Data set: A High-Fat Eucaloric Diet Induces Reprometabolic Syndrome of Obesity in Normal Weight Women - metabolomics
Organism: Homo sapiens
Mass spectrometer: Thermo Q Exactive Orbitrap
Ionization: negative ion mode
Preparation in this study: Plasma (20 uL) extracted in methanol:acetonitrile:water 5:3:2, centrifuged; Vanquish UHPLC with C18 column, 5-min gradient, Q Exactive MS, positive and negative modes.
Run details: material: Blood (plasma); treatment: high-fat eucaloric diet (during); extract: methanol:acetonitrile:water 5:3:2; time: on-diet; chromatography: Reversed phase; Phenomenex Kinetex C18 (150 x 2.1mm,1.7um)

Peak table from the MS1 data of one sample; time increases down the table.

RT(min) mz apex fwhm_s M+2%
3.83 183.934 9.4e4 5 -
3.83 278.964 8.6e4 3 -
3.83 142.943 7.3e4 4 -
3.83 114.055 4.9e4 3 -
3.83 99.007 4.4e4 22 -
3.83 678.400 4.4e4 2 -
3.83 293.016 4.0e4 2 -
3.83 113.925 3.7e4 7 -
3.83 132.899 2.3e5 6 -
3.83 608.321 1.7e5 5 -
3.83 177.967 1.5e5 8 -
3.83 221.121 9.5e4 9 -
3.83 215.009 9.3e4 15 -
3.83 198.931 6.2e4 7 -
3.83 232.869 6.2e4 6 -
3.83 116.936 5.4e4 7 -
3.83 566.347 5.4e4 6 -
3.83 113.023 5.3e4 9 -
3.83 171.019 4.6e4 11 -
3.83 193.099 3.9e4 3 -
3.83 130.964 3.7e4 2 -
3.84 234.976 2.7e5 7 -
3.84 122.032 8.3e4 7 -
3.84 116.940 6.3e4 7 -
3.84 290.894 4.3e4 12 -
3.84 145.097 2.1e5 7 -
3.84 235.974 1.8e5 5 -
3.84 111.055 1.0e5 26 -
3.84 344.006 8.0e4 4 -
3.84 634.337 7.8e4 6 -
3.84 85.028 7.3e4 13 -
3.84 116.963 6.4e4 3 -
3.84 157.086 6.1e4 13 -
3.84 174.886 5.8e4 9 -
3.84 215.846 5.7e4 7 -
3.84 281.249 5.7e4 10 -
3.84 612.262 5.5e4 4 -
3.84 138.889 5.5e4 6 -
3.84 119.932 5.4e4 10 -
3.84 199.073 5.1e4 10 -
